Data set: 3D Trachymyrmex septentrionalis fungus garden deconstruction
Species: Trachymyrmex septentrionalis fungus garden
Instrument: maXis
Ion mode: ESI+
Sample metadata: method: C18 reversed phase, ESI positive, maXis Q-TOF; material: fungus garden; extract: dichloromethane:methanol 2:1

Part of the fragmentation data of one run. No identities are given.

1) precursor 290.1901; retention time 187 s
[
101.0246 (0.065)
102.0915 (0.235)
123.1191 (0.377)
145.0506 (0.365)
162.0767 (0.056)
187.1097 (0.055)
202.1077 (1.000)
203.1126 (0.158)
216.1227 (0.056)
228.1225 (0.059)
245.1491 (0.075)
284.1875 (0.046)
]

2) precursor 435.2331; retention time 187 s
[
98.0974 (0.067)
133.0503 (1.000)
134.0539 (0.058)
144.1020 (0.240)
161.0435 (0.043)
201.1223 (0.053)
230.1401 (0.041)
258.1329 (0.236)
276.1446 (0.766)
277.1482 (0.116)
]

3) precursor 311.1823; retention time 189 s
[
100.9918 (0.036)
120.0826 (0.124)
123.1207 (0.038)
127.0332 (0.028)
130.0699 (0.030)
136.0760 (0.029)
138.0504 (0.029)
145.0543 (0.035)
150.0659 (0.030)
161.0109 (0.031)
164.0245 (0.039)
166.0885 (0.030)
170.0638 (0.034)
185.0811 (0.035)
186.1295 (0.033)
192.0983 (0.027)
194.1290 (0.027)
201.1270 (0.035)
210.0600 (0.027)
211.0961 (0.027)
220.0880 (0.033)
237.0600 (0.030)
241.0658 (0.028)
257.1563 (0.027)
270.0292 (0.030)
309.1641 (0.096)
309.2229 (0.033)
311.1827 (1.000)
]

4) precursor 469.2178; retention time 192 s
[
98.0988 (0.064)
133.0510 (1.000)
144.1023 (0.140)
161.0430 (0.079)
178.0897 (0.046)
189.1016 (0.063)
235.1240 (0.049)
258.1324 (0.167)
276.1435 (0.954)
277.1476 (0.105)
]

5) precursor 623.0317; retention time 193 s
[
287.9475 (0.064)
289.9434 (0.074)
290.9270 (0.045)
329.9581 (0.045)
331.9543 (0.124)
351.9589 (0.097)
353.9551 (0.054)
373.9624 (0.040)
393.9702 (0.234)
395.9673 (0.046)
413.9760 (0.177)
415.9721 (0.143)
455.9873 (0.209)
457.9836 (0.065)
475.9936 (0.254)
477.9900 (0.424)
478.9897 (0.046)
540.0062 (1.000)
541.0084 (0.127)
558.0173 (0.316)
559.0192 (0.044)
623.0328 (0.940)
]

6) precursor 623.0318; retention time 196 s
[
269.9382 (0.040)
287.9483 (0.044)
289.9434 (0.058)
291.9409 (0.040)
331.9536 (0.103)
351.9596 (0.080)
353.9568 (0.040)
393.9708 (0.217)
413.9774 (0.149)
415.9716 (0.129)
455.9864 (0.182)
457.9823 (0.058)
475.9937 (0.201)
477.9893 (0.365)
478.9848 (0.053)
540.0057 (0.979)
541.0079 (0.109)
558.0167 (0.325)
623.0322 (1.000)
]

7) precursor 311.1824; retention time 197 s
[
95.0896 (0.052)
99.0402 (0.054)
102.0902 (0.051)
116.1087 (0.046)
118.0560 (0.045)
120.0628 (0.045)
120.0820 (0.057)
123.1187 (0.170)
127.0396 (0.044)
129.0718 (0.047)
132.0783 (0.049)
144.1015 (0.055)
145.0530 (0.059)
145.1007 (0.044)
150.0920 (0.052)
155.0322 (0.053)
159.1121 (0.045)
175.0912 (0.045)
184.0865 (0.047)
202.1066 (0.091)
209.1026 (0.044)
216.1275 (0.047)
234.0934 (0.049)
250.0815 (0.045)
250.1491 (0.044)
293.1655 (0.142)
309.1704 (0.074)
311.1809 (1.000)
]

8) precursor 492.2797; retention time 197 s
[
114.0573 (0.122)
115.0592 (0.051)
116.0726 (0.198)
128.1053 (0.056)
169.0912 (0.052)
173.1290 (1.000)
183.1139 (0.060)
185.0977 (0.076)
186.1243 (0.112)
191.0998 (0.048)
201.1246 (0.289)
220.0827 (0.059)
227.1062 (0.059)
228.0960 (0.278)
229.1102 (0.129)
234.1223 (0.059)
235.1160 (0.060)
255.1729 (0.052)
264.1330 (0.056)
299.1604 (0.055)
316.1526 (0.087)
319.1453 (0.151)
324.1691 (0.102)
341.1931 (0.124)
426.2654 (0.055)
439.1867 (0.049)
456.2292 (0.071)
457.2162 (0.051)
]

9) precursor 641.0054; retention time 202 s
[
153.0391 (0.109)
159.0858 (0.116)
171.1100 (0.097)
221.1894 (0.083)
222.9991 (0.096)
251.0560 (0.086)
260.0881 (0.087)
269.1588 (0.077)
274.1452 (0.102)
297.0963 (0.077)
297.1611 (0.079)
314.1723 (0.089)
334.1602 (0.111)
341.0437 (0.079)
341.2154 (0.079)
397.2159 (0.080)
409.1042 (0.111)
411.1392 (0.083)
453.1781 (0.080)
455.9949 (0.089)
574.2351 (0.080)
582.0168 (0.159)
601.9522 (0.083)
602.0286 (1.000)
603.0212 (0.269)
638.3040 (0.081)
639.2870 (0.114)
641.0020 (0.383)
]

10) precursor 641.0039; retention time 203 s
[
99.0583 (0.091)
116.0681 (0.100)
136.0374 (0.098)
162.0719 (0.087)
172.0462 (0.075)
202.1341 (0.109)
213.1261 (0.118)
214.1168 (0.080)
215.1372 (0.081)
225.1223 (0.083)
234.0959 (0.121)
246.9774 (0.075)
263.1048 (0.105)
270.0513 (0.087)
279.0974 (0.080)
312.2089 (0.075)
329.1493 (0.075)
352.2116 (0.147)
474.1174 (0.108)
491.1261 (0.075)
504.9354 (0.096)
538.1702 (0.089)
602.0238 (1.000)
603.0255 (0.207)
608.3544 (0.081)
639.2802 (0.188)
639.3411 (0.165)
641.0117 (0.161)
]

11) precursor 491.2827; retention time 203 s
[
123.1183 (0.035)
129.1077 (0.031)
155.1188 (0.031)
158.1230 (0.032)
201.1236 (0.039)
202.1086 (0.070)
216.1246 (0.046)
237.1242 (0.035)
275.1099 (0.761)
276.1167 (0.056)
329.2243 (0.033)
433.2732 (0.043)
455.2661 (0.072)
473.2713 (0.297)
474.2727 (0.080)
491.2830 (1.000)
]

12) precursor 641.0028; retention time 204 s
[
193.1056 (0.071)
200.0542 (0.066)
213.1227 (0.073)
248.1239 (0.071)
262.1265 (0.100)
276.1422 (0.070)
294.1672 (0.068)
310.1811 (0.121)
310.9875 (0.077)
318.1255 (0.069)
329.1917 (0.073)
331.1568 (0.066)
353.0103 (0.066)
355.1635 (0.065)
357.2290 (0.079)
408.2303 (0.106)
423.2466 (0.076)
455.9828 (0.117)
539.9972 (0.151)
542.0059 (0.067)
582.0199 (0.137)
602.0184 (1.000)
603.0145 (0.098)
622.0286 (0.065)
637.9633 (0.099)
639.2877 (0.107)
639.3319 (0.112)
641.0104 (0.234)
]

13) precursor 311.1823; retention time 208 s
[
95.0911 (0.077)
99.0444 (0.062)
102.0946 (0.165)
116.0446 (0.056)
120.0798 (0.075)
123.1149 (0.091)
135.0837 (0.054)
139.1142 (0.066)
145.0545 (0.091)
146.0554 (0.084)
146.1164 (0.087)
158.0628 (0.059)
159.0590 (0.088)
163.1507 (0.061)
171.0218 (0.057)
179.0674 (0.056)
185.0678 (0.064)
200.0915 (0.054)
202.1005 (0.144)
213.0754 (0.056)
217.0404 (0.062)
229.1261 (0.057)
241.1327 (0.053)
255.1768 (0.081)
272.1445 (0.059)
309.1375 (0.085)
309.2054 (0.070)
311.1815 (1.000)
]

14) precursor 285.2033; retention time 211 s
[
95.0856 (0.035)
101.0267 (0.035)
102.0944 (0.036)
115.0466 (0.026)
123.1192 (0.091)
127.0280 (0.026)
138.1270 (0.049)
145.0510 (0.261)
146.0505 (0.033)
184.1315 (0.220)
185.0931 (0.027)
202.1076 (0.377)
203.1105 (0.049)
216.1066 (0.627)
217.1069 (0.029)
227.1350 (0.051)
228.1289 (0.062)
244.0883 (0.038)
245.1486 (0.030)
285.2034 (1.000)
]

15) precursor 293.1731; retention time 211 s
[
99.0178 (0.064)
99.0447 (0.158)
101.0284 (0.086)
102.0932 (0.545)
103.0902 (0.062)
109.0994 (0.063)
115.0414 (0.156)
123.1183 (0.199)
124.1225 (0.098)
127.0322 (0.096)
128.0969 (0.064)
141.1461 (0.095)
143.0994 (0.103)
145.0507 (0.627)
146.0569 (0.061)
159.0670 (0.300)
169.0968 (0.082)
184.1712 (0.074)
186.1082 (0.062)
202.1070 (1.000)
203.1125 (0.061)
216.1219 (0.511)
217.1262 (0.087)
227.1403 (0.306)
242.1429 (0.064)
245.1486 (0.158)
284.1877 (0.072)
293.1716 (0.167)
]

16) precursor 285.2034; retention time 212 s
[
95.0846 (0.095)
99.0438 (0.098)
111.0863 (0.054)
123.1188 (0.278)
124.1170 (0.098)
127.0333 (0.069)
130.0856 (0.081)
134.0992 (0.068)
143.0925 (0.086)
144.0710 (0.063)
145.0502 (0.584)
146.0535 (0.078)
157.0999 (0.085)
167.0559 (0.051)
178.0388 (0.064)
182.0280 (0.058)
184.1262 (0.062)
185.0998 (0.057)
202.1087 (1.000)
203.1079 (0.103)
207.0361 (0.059)
216.1052 (0.266)
219.1436 (0.075)
223.1617 (0.056)
227.1369 (0.058)
228.1193 (0.132)
245.1490 (0.124)
285.2042 (0.884)
]

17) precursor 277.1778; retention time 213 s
[
166.0514 (0.079)
178.0503 (1.000)
192.0663 (0.576)
234.1124 (0.369)
]

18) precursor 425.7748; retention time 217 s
[
120.0826 (0.087)
123.1164 (0.397)
162.0786 (0.095)
166.0863 (0.061)
169.0211 (0.069)
175.0905 (0.066)
202.1069 (1.000)
203.1060 (0.088)
218.1282 (0.065)
223.1008 (0.157)
225.0988 (0.080)
228.1234 (0.063)
229.0833 (0.066)
231.0864 (0.061)
233.1279 (0.098)
233.1671 (0.059)
245.1501 (0.154)
261.1203 (0.073)
284.1819 (0.131)
285.1814 (0.167)
299.1259 (0.065)
324.2211 (0.096)
326.7065 (0.085)
331.4120 (0.065)
346.1578 (0.083)
367.2605 (0.134)
384.7351 (0.085)
425.7693 (0.214)
]

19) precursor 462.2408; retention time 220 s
[
110.0761 (0.048)
127.0337 (0.626)
159.0838 (0.048)
173.0942 (0.225)
174.0997 (0.049)
184.0905 (0.202)
185.0990 (0.053)
186.1087 (0.339)
187.1100 (0.050)
201.1269 (1.000)
202.1295 (0.106)
230.0925 (0.048)
327.1473 (0.048)
386.2251 (0.054)
418.2526 (0.182)
419.2568 (0.057)
]

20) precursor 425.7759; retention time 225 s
[
107.0881 (0.081)
123.1214 (0.362)
133.0526 (0.137)
143.1002 (0.174)
143.1246 (0.104)
158.1212 (0.095)
185.0986 (0.098)
202.1065 (0.773)
203.1069 (0.149)
207.0559 (0.150)
210.0575 (0.084)
216.1202 (0.097)
218.7818 (0.080)
227.1390 (0.131)
234.1132 (1.000)
235.1181 (0.137)
243.1492 (0.079)
245.1525 (0.125)
257.0615 (0.093)
262.1020 (0.153)
284.1895 (0.193)
285.1868 (0.185)
324.2120 (0.111)
325.2223 (0.092)
327.2297 (0.195)
389.2171 (0.112)
411.2269 (0.097)
425.7735 (0.144)
]

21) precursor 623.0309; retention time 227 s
[
269.9384 (0.045)
287.9471 (0.049)
289.9438 (0.077)
290.9273 (0.044)
291.9386 (0.044)
329.9556 (0.045)
331.9534 (0.131)
333.9481 (0.040)
351.9593 (0.097)
352.9433 (0.046)
353.9539 (0.048)
373.9634 (0.043)
393.9705 (0.262)
395.9645 (0.041)
413.9757 (0.156)
415.9738 (0.141)
455.9867 (0.223)
457.9832 (0.062)
475.9947 (0.243)
477.9891 (0.402)
478.9887 (0.043)
540.0059 (1.000)
541.0084 (0.122)
558.0167 (0.334)
559.0206 (0.041)
623.0313 (0.930)
]

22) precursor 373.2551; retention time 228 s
[
95.0870 (0.047)
114.0930 (0.046)
123.1215 (0.082)
127.9878 (0.047)
145.0504 (0.128)
168.1428 (0.080)
171.9618 (0.040)
202.1069 (0.058)
203.1155 (0.047)
210.2134 (0.044)
217.1548 (0.040)
220.0215 (0.042)
228.1256 (0.047)
235.1017 (0.040)
246.9866 (0.044)
247.9310 (0.111)
249.1308 (0.042)
250.9999 (0.042)
251.9584 (0.046)
273.9602 (0.044)
287.1344 (0.052)
288.9865 (0.042)
291.9398 (0.046)
293.9419 (0.049)
322.0220 (0.040)
336.0917 (0.052)
346.2328 (0.046)
373.2563 (1.000)
]

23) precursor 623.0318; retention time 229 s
[
269.9372 (0.048)
287.9467 (0.053)
289.9426 (0.066)
329.9565 (0.047)
331.9538 (0.117)
351.9606 (0.086)
353.9559 (0.042)
393.9705 (0.222)
395.9650 (0.045)
413.9758 (0.133)
415.9731 (0.121)
455.9872 (0.207)
457.9839 (0.056)
475.9942 (0.200)
477.9897 (0.412)
478.9883 (0.042)
540.0065 (1.000)
541.0085 (0.124)
558.0169 (0.335)
623.0317 (0.920)
]

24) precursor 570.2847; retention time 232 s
[
125.0170 (0.061)
143.0273 (0.305)
184.0875 (0.043)
202.1015 (1.000)
203.1037 (0.096)
204.0964 (0.051)
228.0802 (0.075)
246.0912 (0.661)
247.0955 (0.085)
]

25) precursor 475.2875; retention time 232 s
[
97.0680 (0.034)
115.0756 (0.037)
145.0535 (0.039)
169.0667 (0.035)
170.1261 (0.034)
177.1180 (0.033)
184.0919 (0.041)
210.1389 (0.035)
217.1022 (0.039)
226.1204 (0.034)
227.1071 (0.041)
253.0494 (0.032)
260.0827 (0.032)
261.1304 (0.166)
275.0474 (0.032)
275.1115 (0.652)
276.1021 (0.047)
284.1354 (0.039)
287.8512 (0.040)
298.1449 (0.035)
302.0570 (0.049)
337.2202 (0.039)
338.1330 (0.051)
345.0725 (0.033)
457.2775 (0.668)
458.2819 (0.156)
459.2814 (0.061)
475.2878 (1.000)
]

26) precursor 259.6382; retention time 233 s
[
95.0834 (0.055)
111.0878 (0.048)
126.0243 (0.078)
127.0344 (0.198)
150.0209 (0.047)
170.0749 (0.053)
171.0233 (0.042)
183.0294 (0.043)
185.0980 (1.000)
186.1026 (0.297)
193.1230 (0.070)
202.1071 (0.070)
207.0865 (0.050)
219.1537 (0.041)
230.1043 (0.042)
]

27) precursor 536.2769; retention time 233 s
[
127.0319 (0.161)
129.1028 (0.056)
135.0862 (0.071)
141.1252 (0.049)
145.0452 (0.081)
177.0932 (0.293)
185.0999 (0.211)
197.1678 (0.046)
202.0888 (0.063)
205.1209 (0.105)
207.0924 (0.068)
243.1795 (0.057)
251.1192 (0.049)
283.1098 (0.095)
295.1929 (0.060)
325.0540 (0.052)
415.1689 (0.069)
415.1950 (0.072)
433.2147 (1.000)
434.2133 (0.178)
435.2191 (0.077)
449.2125 (0.057)
450.2202 (0.048)
492.2879 (0.442)
493.2861 (0.201)
494.2984 (0.053)
495.3016 (0.046)
534.3064 (0.052)
]

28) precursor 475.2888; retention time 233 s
[
168.0807 (0.039)
172.9464 (0.034)
174.1498 (0.034)
198.0458 (0.039)
199.1139 (0.093)
211.0845 (0.036)
230.1399 (0.059)
232.1308 (0.057)
249.0892 (0.039)
255.1144 (0.043)
261.1322 (0.221)
267.1158 (0.037)
275.1107 (0.497)
276.1054 (0.042)
281.1603 (0.037)
313.1873 (0.036)
315.0743 (0.034)
333.9146 (0.039)
343.1921 (0.035)
347.1582 (0.038)
361.0975 (0.034)
399.1778 (0.034)
408.9882 (0.047)
419.2322 (0.039)
457.2769 (0.250)
458.2831 (0.101)
473.2803 (0.051)
475.2864 (1.000)
]

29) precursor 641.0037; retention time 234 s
[
165.0536 (0.064)
166.0788 (0.074)
167.0673 (0.072)
175.0898 (0.067)
176.8715 (0.057)
186.1037 (0.115)
196.9923 (0.060)
220.1062 (0.057)
235.1431 (0.080)
263.0790 (0.059)
302.0513 (0.057)
305.0775 (0.061)
332.9109 (0.062)
399.1015 (0.077)
403.2095 (0.061)
444.3329 (0.059)
455.9799 (0.086)
477.1873 (0.058)
517.9617 (0.065)
540.0023 (0.073)
542.0042 (0.099)
582.0102 (0.137)
601.9258 (0.124)
602.0244 (1.000)
602.9758 (0.059)
603.0297 (0.251)
604.0203 (0.062)
641.0017 (0.140)
]

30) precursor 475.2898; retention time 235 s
[
217.1050 (0.046)
261.1271 (0.073)
275.1096 (0.907)
276.1116 (0.077)
417.2768 (0.050)
439.2619 (0.120)
457.2759 (0.635)
458.2815 (0.148)
475.2859 (1.000)
]

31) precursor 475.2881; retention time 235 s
[
275.1099 (1.000)
276.1136 (0.114)
399.2707 (0.051)
439.2681 (0.232)
440.2690 (0.057)
457.2755 (0.565)
458.2792 (0.132)
475.2877 (0.798)
]

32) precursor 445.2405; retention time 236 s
[
119.0659 (0.051)
130.0862 (0.051)
140.0668 (0.071)
141.0400 (0.051)
145.0461 (0.067)
175.0578 (0.054)
185.1008 (0.053)
186.0824 (0.053)
193.0408 (0.051)
194.1137 (0.059)
202.1107 (0.286)
216.1221 (0.066)
224.1712 (0.053)
229.1093 (0.057)
231.0872 (0.446)
232.0856 (0.089)
240.1599 (0.122)
244.0424 (0.055)
264.9435 (0.059)
293.2119 (0.081)
297.1343 (0.075)
311.1939 (0.061)
325.2014 (0.059)
388.2382 (0.064)
411.1911 (0.061)
414.8664 (0.062)
427.2264 (0.244)
445.2372 (1.000)
]

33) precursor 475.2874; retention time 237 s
[
275.1107 (1.000)
276.1126 (0.097)
399.2693 (0.042)
417.2850 (0.074)
439.2657 (0.179)
457.2772 (0.395)
458.2804 (0.123)
475.2873 (0.965)
]

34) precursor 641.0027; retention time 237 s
[
103.0625 (0.070)
111.0955 (0.087)
127.0360 (0.063)
173.0546 (0.103)
194.0456 (0.060)
216.1593 (0.062)
229.0600 (0.061)
232.0676 (0.065)
240.0283 (0.062)
242.1226 (0.062)
252.1667 (0.072)
258.0867 (0.070)
259.1149 (0.079)
260.1436 (0.070)
267.1513 (0.072)
307.1693 (0.060)
329.1526 (0.072)
381.0710 (0.059)
388.0609 (0.061)
436.2390 (0.065)
440.3097 (0.073)
448.1646 (0.127)
503.1245 (0.073)
518.0178 (0.083)
582.0341 (0.076)
588.2393 (0.074)
602.0207 (1.000)
603.0251 (0.099)
]

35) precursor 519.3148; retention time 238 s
[
198.1862 (0.032)
261.1297 (0.059)
319.1368 (0.668)
320.1380 (0.115)
461.3137 (0.066)
483.3006 (0.109)
484.2964 (0.033)
501.3026 (0.459)
502.3071 (0.095)
517.3132 (0.051)
519.3137 (1.000)
]

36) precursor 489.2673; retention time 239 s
[
122.9938 (0.033)
123.1196 (0.034)
138.0213 (0.033)
243.0899 (0.043)
249.0507 (0.043)
267.0670 (0.035)
275.1124 (0.785)
276.1112 (0.080)
277.1222 (0.054)
295.1156 (0.035)
377.1017 (0.034)
415.1921 (0.053)
431.2590 (0.058)
471.2523 (0.149)
472.2660 (0.049)
473.2736 (0.036)
489.2663 (1.000)
]

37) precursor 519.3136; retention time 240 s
[
261.1307 (0.055)
305.1597 (0.034)
319.1366 (0.846)
320.1397 (0.133)
443.3004 (0.045)
483.2903 (0.213)
484.2957 (0.070)
501.3015 (0.402)
502.3050 (0.092)
519.3136 (1.000)
]

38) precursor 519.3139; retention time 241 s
[
129.0694 (0.047)
144.0688 (0.046)
154.0872 (0.045)
165.1073 (0.044)
180.0993 (0.048)
183.1156 (0.048)
185.0982 (0.292)
186.1040 (0.092)
187.0766 (0.057)
207.0746 (0.049)
213.0314 (0.047)
220.1024 (0.045)
233.1077 (0.054)
244.1213 (0.048)
258.1075 (0.048)
261.1275 (0.048)
265.1567 (0.063)
273.1616 (0.053)
286.1417 (0.044)
313.2031 (0.048)
319.1342 (0.648)
320.1402 (0.061)
321.1420 (0.057)
343.0605 (0.051)
461.3003 (0.081)
501.2951 (0.311)
502.3020 (0.056)
519.3122 (1.000)
]

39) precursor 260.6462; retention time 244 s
[
99.0148 (0.076)
105.0397 (0.044)
107.0501 (0.112)
121.0649 (0.054)
126.0256 (0.106)
127.0335 (0.281)
135.0784 (0.042)
152.0033 (0.095)
157.0660 (0.059)
170.0770 (0.230)
171.0253 (0.042)
171.0823 (0.051)
177.1288 (0.279)
185.0977 (1.000)
186.1022 (0.288)
187.0939 (0.066)
191.1417 (0.127)
217.1260 (0.069)
229.0868 (0.159)
230.0951 (0.112)
231.0989 (0.043)
235.1317 (0.297)
236.1321 (0.081)
]

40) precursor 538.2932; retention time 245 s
[
127.0328 (0.237)
145.0461 (0.438)
177.1367 (0.114)
178.1509 (0.106)
184.0895 (0.733)
185.0968 (0.539)
186.1094 (0.176)
209.1101 (0.208)
217.0856 (0.101)
230.0952 (0.298)
237.1050 (0.168)
245.0828 (0.167)
245.1199 (0.132)
255.1155 (0.248)
259.1241 (0.116)
260.1290 (0.243)
261.1410 (0.244)
311.1804 (1.000)
312.1831 (0.258)
384.2475 (0.118)
417.2196 (0.859)
418.2218 (0.260)
433.2190 (0.465)
434.2213 (0.148)
435.2060 (0.167)
492.2835 (0.514)
493.2967 (0.239)
494.2990 (0.667)
]

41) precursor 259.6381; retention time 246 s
[
107.0511 (0.119)
121.0667 (0.094)
125.0165 (0.044)
126.0249 (0.252)
127.0308 (0.112)
135.0832 (0.042)
149.0947 (0.046)
152.0075 (0.057)
157.0629 (0.053)
170.0129 (0.047)
170.0740 (0.271)
171.0759 (0.061)
175.1154 (0.048)
177.1270 (0.229)
178.1296 (0.061)
185.0984 (1.000)
186.1051 (0.166)
187.0992 (0.067)
189.1279 (0.045)
222.1266 (0.063)
229.0871 (0.188)
230.0917 (0.042)
235.1333 (0.466)
236.1363 (0.062)
]

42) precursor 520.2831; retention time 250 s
[
127.0373 (0.095)
131.0858 (0.060)
145.0417 (0.064)
177.1284 (0.063)
185.0994 (0.120)
186.1063 (0.213)
189.1298 (0.073)
209.1354 (0.062)
217.1200 (0.069)
221.1142 (0.081)
223.1294 (0.093)
230.0930 (0.089)
235.1363 (0.099)
260.1266 (0.077)
261.1433 (0.253)
289.1088 (0.068)
292.2095 (0.074)
328.1917 (0.062)
399.2094 (0.261)
400.2143 (0.066)
417.2205 (1.000)
418.2278 (0.285)
419.2141 (0.076)
433.2117 (0.112)
434.2215 (0.090)
443.1868 (0.074)
461.2149 (0.091)
476.3081 (0.098)
]

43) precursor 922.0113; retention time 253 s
[
120.0821 (0.049)
136.0751 (0.059)
140.9550 (0.054)
167.0452 (0.077)
211.1182 (0.073)
215.0265 (0.050)
247.9354 (0.076)
273.1467 (0.054)
308.1195 (0.058)
319.0714 (0.049)
321.1250 (0.060)
352.0150 (0.054)
356.1839 (0.048)
365.1500 (0.051)
485.1104 (0.053)
622.0401 (0.106)
644.0121 (0.085)
734.1434 (0.056)
770.6414 (0.051)
779.7275 (0.055)
830.1381 (0.051)
859.9954 (0.057)
893.3615 (0.059)
922.0146 (1.000)
]

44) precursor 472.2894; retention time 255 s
[
99.0446 (0.058)
101.0271 (0.069)
102.0916 (0.091)
115.0401 (0.070)
123.1194 (0.093)
145.0499 (0.125)
159.0657 (0.283)
176.0901 (0.072)
201.1117 (0.123)
202.1115 (0.092)
216.1242 (1.000)
217.1270 (0.107)
242.1370 (0.058)
258.1705 (0.705)
259.1730 (0.112)
275.1108 (0.105)
457.2748 (0.068)
]

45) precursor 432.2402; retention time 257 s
[
136.0402 (0.281)
145.0504 (0.203)
147.1169 (0.200)
149.0938 (0.420)
180.1740 (0.192)
191.1090 (0.203)
198.1866 (0.417)
203.1081 (0.256)
209.1165 (0.256)
210.0437 (0.206)
210.1210 (0.250)
231.0873 (1.000)
232.0895 (0.269)
242.0582 (0.200)
242.1202 (0.461)
242.1496 (0.531)
245.1410 (0.222)
247.2057 (0.300)
258.1172 (0.244)
258.1534 (0.286)
266.0755 (0.219)
275.1494 (0.194)
275.2137 (0.242)
293.2104 (0.447)
373.2613 (0.544)
413.2486 (0.617)
414.2612 (0.331)
430.2617 (0.283)
]

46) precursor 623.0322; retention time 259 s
[
289.9429 (0.072)
329.9575 (0.043)
331.9526 (0.135)
333.9463 (0.056)
351.9598 (0.101)
353.9545 (0.059)
393.9703 (0.218)
413.9761 (0.144)
415.9725 (0.161)
455.9860 (0.212)
457.9831 (0.069)
475.9929 (0.236)
477.9889 (0.458)
478.9851 (0.046)
540.0054 (1.000)
541.0087 (0.128)
558.0165 (0.357)
559.0180 (0.044)
623.0315 (0.985)
]

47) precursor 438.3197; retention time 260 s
[
105.0740 (0.056)
123.0769 (0.065)
140.1395 (0.069)
143.0862 (0.057)
145.0575 (0.060)
154.0562 (0.062)
160.1239 (0.056)
166.0512 (0.052)
181.1001 (0.075)
190.1557 (0.055)
195.1372 (0.101)
227.1122 (0.058)
230.1012 (0.062)
237.0624 (0.073)
259.1239 (0.072)
298.1988 (0.462)
299.2080 (0.076)
311.1552 (0.055)
322.2375 (0.090)
327.2272 (0.088)
338.1942 (0.079)
338.2335 (1.000)
339.2343 (0.287)
357.1631 (0.069)
384.2410 (0.089)
388.2467 (0.062)
389.2619 (0.059)
438.3253 (0.403)
]

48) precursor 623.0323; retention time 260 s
[
125.9935 (0.045)
287.9472 (0.042)
289.9433 (0.072)
291.9385 (0.045)
329.9581 (0.053)
331.9538 (0.138)
333.9488 (0.042)
351.9619 (0.092)
353.9553 (0.046)
393.9701 (0.221)
413.9764 (0.159)
415.9727 (0.137)
455.9850 (0.199)
457.9816 (0.064)
475.9943 (0.239)
477.9888 (0.354)
540.0071 (1.000)
541.0098 (0.123)
558.0153 (0.320)
559.0201 (0.043)
623.0326 (0.964)
]

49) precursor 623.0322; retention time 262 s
[
287.9455 (0.045)
289.9440 (0.050)
331.9539 (0.110)
351.9594 (0.078)
393.9696 (0.213)
413.9749 (0.145)
415.9729 (0.139)
455.9873 (0.208)
457.9823 (0.060)
475.9930 (0.223)
477.9900 (0.350)
540.0060 (0.974)
541.0085 (0.104)
558.0176 (0.312)
559.0191 (0.041)
623.0320 (1.000)
]

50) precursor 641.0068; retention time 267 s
[
107.0746 (0.066)
135.0500 (0.056)
164.1141 (0.052)
166.0450 (0.055)
167.1232 (0.074)
188.0390 (0.052)
212.1292 (0.059)
244.0777 (0.060)
268.0898 (0.058)
269.9514 (0.052)
297.1026 (0.075)
300.1583 (0.060)
301.0075 (0.062)
305.0468 (0.060)
309.2074 (0.068)
325.0451 (0.055)
356.2403 (0.060)
365.1839 (0.063)
455.9972 (0.101)
496.9954 (0.058)
519.9827 (0.057)
540.0104 (0.131)
582.0165 (0.101)
601.8490 (0.058)
602.0219 (1.000)
603.0193 (0.128)
621.3982 (0.053)
635.9777 (0.063)
]

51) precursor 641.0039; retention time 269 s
[
120.0877 (0.080)
161.0273 (0.074)
202.1055 (0.073)
216.1205 (0.119)
220.1408 (0.073)
223.1453 (0.074)
229.1962 (0.072)
232.1492 (0.068)
273.0669 (0.083)
277.1722 (0.087)
313.1968 (0.077)
328.0141 (0.094)
330.0144 (0.089)
360.1133 (0.072)
378.2378 (0.086)
387.0703 (0.099)
421.8435 (0.068)
518.0071 (0.102)
519.1118 (0.092)
523.0640 (0.068)
547.0504 (0.069)
582.0157 (0.074)
582.0706 (0.088)
583.0172 (0.181)
602.0184 (1.000)
603.0197 (0.154)
607.3510 (0.081)
611.8730 (0.083)
]
